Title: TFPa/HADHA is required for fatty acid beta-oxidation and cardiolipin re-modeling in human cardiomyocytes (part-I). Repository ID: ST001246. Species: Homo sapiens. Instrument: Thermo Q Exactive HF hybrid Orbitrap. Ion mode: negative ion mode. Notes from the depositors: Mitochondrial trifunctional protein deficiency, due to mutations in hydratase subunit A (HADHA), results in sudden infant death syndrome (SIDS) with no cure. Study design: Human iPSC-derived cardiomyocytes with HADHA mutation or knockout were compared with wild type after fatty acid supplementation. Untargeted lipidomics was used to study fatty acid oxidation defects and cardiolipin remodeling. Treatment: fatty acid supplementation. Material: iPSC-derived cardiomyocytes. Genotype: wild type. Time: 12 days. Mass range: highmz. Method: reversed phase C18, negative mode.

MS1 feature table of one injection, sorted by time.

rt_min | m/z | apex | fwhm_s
7.23 | 1667.3621 | 2.0e4 | 4
7.23 | 1750.3442 | 1.6e4 | 3
7.23 | 1839.4001 | 1.6e4 | 3
7.24 | 1675.3899 | 5.4e4 | 3
7.24 | 1693.3852 | 1.4e4 | 3
7.24 | 1666.3614 | 3.2e4 | 4
7.24 | 1770.4143 | 2.2e4 | 3
7.25 | 1688.4044 | 8.9e4 | 3
7.25 | 1674.3867 | 5.1e4 | 3
7.25 | 1691.3889 | 4.3e4 | 3
7.25 | 1756.3906 | 3.3e4 | 3
7.25 | 1758.3949 | 2.4e4 | 3
7.25 | 1749.3468 | 2.2e4 | 3
7.25 | 1746.3671 | 1.5e4 | 3
7.43 | 1391.9045 | 1.4e4 | 6
7.45 | 1392.9083 | 1.4e4 | 4
7.47 | 1294.2385 | 2.4e4 | 3
7.47 | 1330.2148 | 5.0e4 | 3
7.48 | 1331.2184 | 4.7e4 | 3
7.48 | 1295.2417 | 2.0e4 | 3
7.49 | 1321.3308 | 2.6e4 | 3
7.49 | 1304.1995 | 2.5e4 | 3
7.51 | 1313.3008 | 5.4e4 | 4
7.51 | 1338.3207 | 5.1e4 | 3
7.51 | 1315.3002 | 3.6e4 | 4
7.51 | 1317.2981 | 1.6e4 | 3
7.51 | 1341.3204 | 5.4e4 | 3
7.51 | 1314.3011 | 4.5e4 | 3
7.51 | 1311.3019 | 3.1e4 | 4
7.51 | 1316.2991 | 2.2e4 | 4
7.60 | 1389.8870 | 1.6e4 | 4
7.60 | 1367.9055 | 4.4e4 | 4
7.62 | 1417.9193 | 1.3e4 | 7
7.74 | 1395.9272 | 1.6e4 | 10
7.74 | 1393.9207 | 4.0e4 | 10
7.74 | 1415.9028 | 1.5e4 | 9
7.78 | 1420.9411 | 5.4e4 | 6
7.78 | 1441.9190 | 2.4e4 | 6
7.81 | 1419.9375 | 6.1e4 | 6
7.81 | 1470.9521 | 2.6e4 | 9
7.81 | 1421.9441 | 2.6e4 | 5
7.84 | 1525.8933 | 1.4e4 | 5
7.84 | 1552.9158 | 1.5e4 | 4
7.84 | 1549.9413 | 1.5e4 | 5
7.92 | 1385.3213 | 3.7e4 | 3
7.92 | 1412.3412 | 5.8e4 | 3
7.92 | 1386.3218 | 5.1e4 | 3
7.92 | 1391.3167 | 1.8e4 | 3
7.93 | 1399.3475 | 2.6e4 | 2
7.94 | 1395.3494 | 3.2e4 | 3
7.94 | 1371.9270 | 1.5e4 | 6
7.95 | 1433.9529 | 1.9e4 | 5
7.96 | 1369.9196 | 3.3e4 | 7
7.97 | 1391.9013 | 1.7e4 | 5
7.97 | 1442.9210 | 1.4e4 | 7
7.99 | 1330.0579 | 3.6e4 | 4
7.99 | 1441.9158 | 1.7e4 | 8
7.99 | 1518.9509 | 4.1e4 | 5
7.99 | 1262.3275 | 2.2e4 | 4
7.99 | 1275.3421 | 2.0e4 | 3
7.99 | 1261.3264 | 1.7e4 | 4
7.99 | 1277.3415 | 2.3e4 | 3
8.00 | 1263.3259 | 2.3e4 | 4
8.00 | 1276.3429 | 2.2e4 | 3
8.01 | 1264.3262 | 1.6e4 | 4
8.02 | 1499.9080 | 1.5e4 | 2
8.04 | 1475.8766 | 1.8e4 | 5
8.04 | 1439.8995 | 1.5e4 | 4
8.05 | 1398.9438 | 7.5e4 | 4
8.05 | 1541.9444 | 1.5e4 | 1
8.05 | 1479.9825 | 2.0e4 | 4
8.06 | 1679.9641 | 2.1e4 | 2
8.06 | 1680.9468 | 1.7e4 | 2
8.06 | 1682.9179 | 1.4e4 | 4
8.06 | 1657.9597 | 6.4e4 | 4
8.06 | 1598.9371 | 4.6e4 | 4
8.06 | 1634.9134 | 4.1e4 | 4
8.06 | 1603.9412 | 3.6e4 | 3
8.06 | 1660.9318 | 3.6e4 | 4
8.06 | 1581.9326 | 3.2e4 | 3
8.06 | 1610.8701 | 3.1e4 | 2
8.06 | 1560.8512 | 2.7e4 | 3
8.06 | 1620.9813 | 2.1e4 | 3
8.06 | 1666.9102 | 2.0e4 | 3
8.06 | 1546.8829 | 1.8e4 | 3
8.06 | 1654.9218 | 1.7e4 | 1
8.06 | 1725.9375 | 1.6e4 | 2
8.06 | 1628.9000 | 1.6e4 | 2
8.06 | 1738.8999 | 1.5e4 | 3
8.06 | 1739.9469 | 1.4e4 | 2
8.06 | 1222.9133 | 1.4e4 | 8
8.06 | 1755.9262 | 1.3e4 | 2
8.06 | 1742.9200 | 1.3e4 | 3
8.06 | 1515.9288 | 8.0e4 | 4
8.06 | 1420.9365 | 4.4e4 | 10
8.06 | 1673.9258 | 2.5e4 | 4
8.06 | 1399.9466 | 2.2e4 | 3
8.06 | 1616.9056 | 2.0e4 | 1
8.06 | 1692.8931 | 2.0e4 | 1
8.06 | 1714.8983 | 1.6e4 | 1
8.06 | 1625.9114 | 1.6e4 | 2
8.06 | 1538.8982 | 1.5e4 | 2
8.06 | 1567.8903 | 1.5e4 | 3
8.07 | 1655.9022 | 2.4e4 | 4
8.07 | 1466.9171 | 8.6e4 | 4
8.07 | 1658.9635 | 5.9e4 | 4
8.07 | 1604.9444 | 3.4e4 | 4
8.07 | 1662.9172 | 2.4e4 | 4
8.07 | 1561.8453 | 2.2e4 | 3
8.07 | 1641.8705 | 1.6e4 | 4
8.07 | 1712.9168 | 1.5e4 | 2
8.07 | 1590.9000 | 1.4e4 | 2
8.07 | 1569.9405 | 9.1e4 | 4
8.07 | 1607.9436 | 8.9e4 | 4
8.07 | 1512.9207 | 8.8e4 | 4
8.07 | 1561.9415 | 7.1e4 | 4
8.07 | 1583.8906 | 6.2e4 | 3
8.07 | 1557.9421 | 6.1e4 | 4
8.07 | 1593.9224 | 6.1e4 | 3
8.07 | 1601.9285 | 5.8e4 | 4
8.07 | 1597.9348 | 5.2e4 | 4
8.07 | 1517.9446 | 4.6e4 | 9
8.07 | 1635.9050 | 4.4e4 | 3
8.07 | 1472.1842 | 4.2e4 | 3
8.07 | 1636.8873 | 4.0e4 | 4
8.07 | 1643.9442 | 3.7e4 | 4
8.07 | 1595.9366 | 3.6e4 | 3
8.07 | 1501.9935 | 3.6e4 | 4
8.07 | 1472.7497 | 3.2e4 | 4
8.07 | 1683.9259 | 3.0e4 | 1
8.07 | 1674.9219 | 2.8e4 | 1
8.07 | 1541.9064 | 2.8e4 | 2
8.07 | 1665.9095 | 2.8e4 | 3
8.07 | 1524.8799 | 2.6e4 | 4
8.07 | 1427.9618 | 2.5e4 | 3
8.07 | 1592.9224 | 2.3e4 | 4
8.07 | 1715.9115 | 2.1e4 | 3
8.07 | 1474.1898 | 1.8e4 | 2
8.07 | 1484.9278 | 1.6e4 | 4
8.07 | 1669.9132 | 1.6e4 | 3
8.07 | 1514.9288 | 1.5e4 | 2
8.07 | 1539.8945 | 1.5e4 | 1
8.07 | 1769.8880 | 1.5e4 | 2
8.07 | 1761.9293 | 1.5e4 | 2
8.07 | 1392.9075 | 1.4e4 | 1
8.07 | 1717.8872 | 1.3e4 | 2
8.08 | 1757.9207 | 1.7e4 | 3
8.08 | 1423.1621 | 3.8e4 | 3
8.08 | 1587.8886 | 3.8e4 | 3
8.08 | 1610.8856 | 3.7e4 | 1
8.08 | 1677.9324 | 2.9e4 | 2
8.08 | 1559.8481 | 2.8e4 | 3
8.08 | 1667.9111 | 1.7e4 | 2
8.08 | 1670.9190 | 1.7e4 | 2
8.08 | 1718.8966 | 1.5e4 | 4
8.09 | 1689.9417 | 1.8e4 | 3
8.09 | 1534.9232 | 1.5e4 | 2
8.09 | 1459.9011 | 3.8e4 | 3
8.09 | 1471.7454 | 3.3e4 | 3
8.09 | 1705.9067 | 1.7e4 | 4
8.09 | 1695.8742 | 1.5e4 | 3
8.09 | 1697.8995 | 1.3e4 | 1
8.09 | 1506.9225 | 7.7e4 | 4
8.09 | 1594.9265 | 5.2e4 | 4
8.09 | 1421.7421 | 4.7e4 | 3
8.09 | 1513.9260 | 3.9e4 | 4
8.09 | 1676.9226 | 3.3e4 | 4
8.09 | 1591.9188 | 3.3e4 | 3
8.09 | 1611.8908 | 3.2e4 | 2
8.09 | 1661.9259 | 3.0e4 | 4
8.09 | 1629.9217 | 2.9e4 | 1
8.09 | 1477.9778 | 2.6e4 | 4
8.09 | 1623.9101 | 2.1e4 | 3
8.09 | 1543.8645 | 2.0e4 | 3
8.09 | 1483.9222 | 1.9e4 | 3
8.09 | 1711.9116 | 1.9e4 | 2
8.09 | 1693.8937 | 1.7e4 | 2
8.09 | 1737.8979 | 1.6e4 | 4
8.09 | 1733.9207 | 1.4e4 | 3
8.10 | 1423.1146 | 3.4e4 | 3
8.10 | 1691.9055 | 2.8e4 | 1
8.10 | 1719.9132 | 2.4e4 | 1
8.10 | 1535.9440 | 2.1e4 | 1
8.10 | 1586.8649 | 4.1e4 | 3
8.10 | 1656.9333 | 2.5e4 | 1
8.11 | 1573.9306 | 7.7e4 | 1
8.11 | 1605.8991 | 3.4e4 | 1
8.11 | 1659.9479 | 3.1e4 | 4
8.11 | 1379.9920 | 2.0e4 | 11
8.11 | 1610.9077 | 8.0e4 | 2
8.11 | 1636.9333 | 5.2e4 | 1
8.11 | 1568.9311 | 4.9e4 | 2
8.11 | 1508.9301 | 3.8e4 | 4
8.11 | 1522.8813 | 3.8e4 | 2
8.11 | 1649.9147 | 3.6e4 | 1
8.11 | 1479.4308 | 2.8e4 | 2
8.12 | 1629.9372 | 5.5e4 | 2
8.12 | 1614.9102 | 7.3e4 | 2
8.12 | 1509.9245 | 7.1e4 | 4
8.12 | 1621.9456 | 6.6e4 | 2
8.12 | 1595.9731 | 5.8e4 | 2
8.12 | 1763.2264 | 5.6e4 | 2
8.12 | 1572.8900 | 4.7e4 | 2
8.13 | 1463.1991 | 8.3e4 | 2
8.13 | 1477.4382 | 8.0e4 | 1
8.15 | 1404.9162 | 9.1e4 | 2
8.15 | 1460.4614 | 7.1e4 | 3
8.18 | 1443.9363 | 7.3e4 | 5
8.19 | 1419.9223 | 9.0e4 | 2
8.19 | 1565.9002 | 8.9e4 | 3
8.19 | 1569.8835 | 8.0e4 | 2
8.19 | 1763.2270 | 7.7e4 | 3
8.20 | 1433.9296 | 8.2e4 | 2
8.20 | 1596.9767 | 6.9e4 | 2
8.21 | 1455.9809 | 5.1e4 | 2
8.21 | 1494.9383 | 8.7e4 | 4
8.21 | 1520.9595 | 8.3e4 | 6
8.21 | 1570.8833 | 7.9e4 | 3
8.21 | 1450.7589 | 7.1e4 | 2
8.21 | 1651.9127 | 5.9e4 | 1
8.21 | 1605.9002 | 5.0e4 | 2
8.21 | 1630.9215 | 4.8e4 | 1
8.21 | 1521.8835 | 4.6e4 | 1
8.22 | 1614.9138 | 9.1e4 | 2
8.22 | 1687.9059 | 2.6e4 | 2
8.22 | 1223.9107 | 2.6e4 | 2
8.23 | 1649.9165 | 6.0e4 | 3
8.23 | 1652.9121 | 4.3e4 | 4
8.23 | 1586.8642 | 3.6e4 | 1
8.23 | 1396.9341 | 2.9e4 | 2
8.23 | 1642.9282 | 2.8e4 | 1
8.23 | 1588.8726 | 2.8e4 | 1
8.23 | 1691.9117 | 2.6e4 | 2
8.23 | 1611.9069 | 8.9e4 | 3
8.23 | 1535.9608 | 5.1e4 | 5
8.23 | 1379.9875 | 3.3e4 | 3
8.23 | 1694.9014 | 3.3e4 | 2
8.23 | 1715.9455 | 3.2e4 | 1
8.24 | 1612.8827 | 8.1e4 | 5
8.24 | 1444.9392 | 6.9e4 | 3
8.24 | 1480.4453 | 5.8e4 | 2
8.24 | 1631.9116 | 5.0e4 | 3
8.24 | 1583.9460 | 4.9e4 | 4
8.24 | 1615.9003 | 4.7e4 | 3
8.24 | 1590.9159 | 4.6e4 | 1
8.24 | 1701.9352 | 4.5e4 | 2
8.24 | 1656.9500 | 4.3e4 | 3
8.24 | 1717.9230 | 3.8e4 | 1
8.24 | 1721.9114 | 3.3e4 | 2
8.24 | 1731.9237 | 3.0e4 | 2
8.24 | 1410.9492 | 3.0e4 | 3
8.24 | 1575.9127 | 8.9e4 | 5
8.24 | 1640.9248 | 7.0e4 | 4
8.24 | 1479.9762 | 4.8e4 | 1
8.24 | 1658.9201 | 3.7e4 | 5
8.24 | 1676.9330 | 3.7e4 | 1
8.24 | 1603.8956 | 3.2e4 | 4
8.24 | 1713.9310 | 3.1e4 | 1
8.25 | 1595.8940 | 3.2e4 | 4
8.25 | 1473.7591 | 8.6e4 | 4
8.25 | 1565.9569 | 8.3e4 | 5
8.25 | 1639.9183 | 8.2e4 | 6
8.25 | 1602.9450 | 3.8e4 | 4
8.25 | 1727.9592 | 3.8e4 | 4
8.25 | 1493.4517 | 3.3e4 | 4
8.25 | 1591.9246 | 3.1e4 | 5
8.25 | 1741.9636 | 2.6e4 | 6
8.25 | 1279.9993 | 2.2e4 | 2
8.25 | 1346.9181 | 2.1e4 | 3
8.25 | 1611.8812 | 6.0e4 | 4
8.25 | 1513.9371 | 5.0e4 | 5
8.25 | 1594.9410 | 4.9e4 | 5
8.25 | 1657.9178 | 4.1e4 | 6
8.25 | 1678.9250 | 3.4e4 | 4
8.26 | 1721.9285 | 2.9e4 | 3
8.26 | 1495.7385 | 2.2e4 | 2
8.26 | 1711.9070 | 1.7e4 | 2
8.26 | 1661.9828 | 8.1e4 | 5
8.26 | 1576.9122 | 5.9e4 | 7
8.26 | 1601.9536 | 5.4e4 | 4
8.26 | 1728.9618 | 3.6e4 | 2
8.26 | 1664.9454 | 2.8e4 | 4
8.26 | 1497.1881 | 2.2e4 | 2
8.26 | 1648.9544 | 2.2e4 | 4
8.26 | 1481.4497 | 1.4e4 | 2
8.27 | 1512.9393 | 8.1e4 | 5
8.27 | 1621.9945 | 4.6e4 | 4
8.27 | 1616.9117 | 3.3e4 | 4
8.27 | 1735.9462 | 2.7e4 | 4
8.27 | 1684.9345 | 2.1e4 | 5
8.27 | 1714.9292 | 1.5e4 | 5
8.27 | 1623.9030 | 1.4e4 | 3
8.28 | 1598.9091 | 1.9e4 | 3
8.28 | 1766.9346 | 1.6e4 | 2
8.28 | 1824.8959 | 1.4e4 | 2
8.28 | 1645.9525 | 8.9e4 | 5
8.28 | 1599.9501 | 8.8e4 | 5
8.28 | 1638.9055 | 8.3e4 | 4
8.28 | 1662.9486 | 6.4e4 | 5
8.28 | 1593.9332 | 6.2e4 | 4
8.28 | 1469.3671 | 5.6e4 | 3
8.28 | 1675.9443 | 4.9e4 | 3
8.28 | 1647.9571 | 4.8e4 | 5
8.28 | 1677.9360 | 4.0e4 | 4
8.28 | 1596.8885 | 4.0e4 | 4
8.28 | 1656.9513 | 3.9e4 | 2
8.28 | 1623.0023 | 3.9e4 | 4
8.28 | 1681.9507 | 3.7e4 | 5
8.28 | 1696.8728 | 3.1e4 | 3
8.28 | 1679.9389 | 2.8e4 | 2
8.28 | 1719.9196 | 2.8e4 | 1
8.28 | 1459.9562 | 2.7e4 | 4
8.28 | 1742.9759 | 2.6e4 | 1
8.28 | 1603.9417 | 2.5e4 | 4
8.28 | 1736.9521 | 2.3e4 | 3
8.28 | 1592.9208 | 2.2e4 | 2
8.28 | 1685.9408 | 2.2e4 | 3
8.28 | 1686.9228 | 2.2e4 | 2
8.28 | 1585.9433 | 2.2e4 | 4
8.28 | 1697.8976 | 2.0e4 | 1
8.28 | 1698.8764 | 1.8e4 | 5
8.28 | 1743.9075 | 1.6e4 | 2
8.28 | 1481.9869 | 1.6e4 | 2
8.28 | 1551.0132 | 1.6e4 | 2
8.28 | 1489.3544 | 7.5e4 | 3
8.28 | 1464.3357 | 4.3e4 | 3
8.28 | 1566.9557 | 2.7e4 | 6
8.28 | 1692.9046 | 1.8e4 | 1
8.28 | 1475.3344 | 1.7e4 | 3
8.29 | 1417.9122 | 1.5e4 | 4
8.29 | 1372.9375 | 4.9e4 | 7
8.29 | 1680.9274 | 1.5e4 | 1
8.29 | 1457.9479 | 4.3e4 | 4
8.29 | 1740.9185 | 1.9e4 | 2
8.29 | 1758.9349 | 1.5e4 | 1
8.30 | 1460.3385 | 6.2e4 | 3
8.30 | 1490.3519 | 5.5e4 | 3
8.30 | 1586.9440 | 1.7e4 | 2
8.30 | 1723.9092 | 1.6e4 | 2
8.30 | 1550.0122 | 1.4e4 | 3
8.31 | 1697.8767 | 1.8e4 | 2
8.31 | 1486.3542 | 5.5e4 | 3
8.31 | 1459.3358 | 3.9e4 | 3
8.31 | 1373.9410 | 2.7e4 | 6
8.31 | 1449.1839 | 1.4e4 | 3
8.31 | 1371.9330 | 6.6e4 | 6
8.31 | 1393.9148 | 2.2e4 | 6
8.31 | 1737.9343 | 1.6e4 | 2
8.31 | 1588.8680 | 1.3e4 | 4
8.33 | 1394.9180 | 1.8e4 | 6
8.36 | 1607.9608 | 6.1e4 | 8
8.36 | 1461.9853 | 3.4e4 | 6
8.36 | 1701.9530 | 1.4e4 | 7
8.36 | 1483.9644 | 1.4e4 | 5
8.36 | 1543.9617 | 4.2e4 | 7
8.36 | 1685.9926 | 3.1e4 | 6
8.36 | 1688.9687 | 1.9e4 | 6
8.37 | 1604.9890 | 8.5e4 | 6
8.37 | 1606.9616 | 8.3e4 | 7
8.37 | 1608.9669 | 2.9e4 | 7
8.37 | 1626.9700 | 2.1e4 | 6
8.37 | 1586.9792 | 1.4e4 | 4
8.37 | 1589.9707 | 3.1e4 | 5
8.37 | 1500.2222 | 1.4e4 | 5
8.37 | 1686.9985 | 3.1e4 | 5
8.38 | 1544.9659 | 4.2e4 | 7
8.38 | 1505.0132 | 2.3e4 | 7
8.38 | 1625.9678 | 2.3e4 | 6
8.39 | 1680.9793 | 2.0e4 | 8
8.40 | 1338.3424 | 1.8e4 | 4
8.40 | 1335.3425 | 1.6e4 | 3
8.40 | 1591.9749 | 1.5e4 | 5
8.41 | 1336.3444 | 2.3e4 | 3
8.41 | 1721.9040 | 1.6e4 | 1
8.42 | 1400.9596 | 4.4e4 | 6
8.42 | 1631.9340 | 1.6e4 | 3
8.42 | 1527.9271 | 5.2e4 | 3
8.42 | 1467.9280 | 3.1e4 | 4
8.42 | 1646.9607 | 2.2e4 | 3
8.42 | 1586.9024 | 2.0e4 | 2
8.42 | 1647.9545 | 1.4e4 | 2
8.42 | 1594.9379 | 1.4e4 | 4
8.42 | 1503.9047 | 6.7e4 | 3
8.42 | 1609.9620 | 4.1e4 | 3
8.42 | 1659.9747 | 3.7e4 | 2
8.42 | 1661.9556 | 3.1e4 | 7
8.42 | 1664.9280 | 2.8e4 | 6
8.42 | 1596.9284 | 2.6e4 | 4
8.42 | 1629.9288 | 2.3e4 | 2
8.42 | 1677.9340 | 2.2e4 | 1
8.42 | 1601.9422 | 2.1e4 | 7
8.42 | 1671.9733 | 1.9e4 | 6
8.42 | 1500.1730 | 1.5e4 | 5
8.42 | 1475.2039 | 1.3e4 | 3
8.42 | 1704.9419 | 1.3e4 | 2
8.42 | 1424.1735 | 1.3e4 | 1
8.42 | 1350.3597 | 1.3e4 | 3
8.43 | 1548.0001 | 4.3e4 | 2
8.43 | 1571.9582 | 3.7e4 | 4
8.43 | 1679.9742 | 3.0e4 | 8
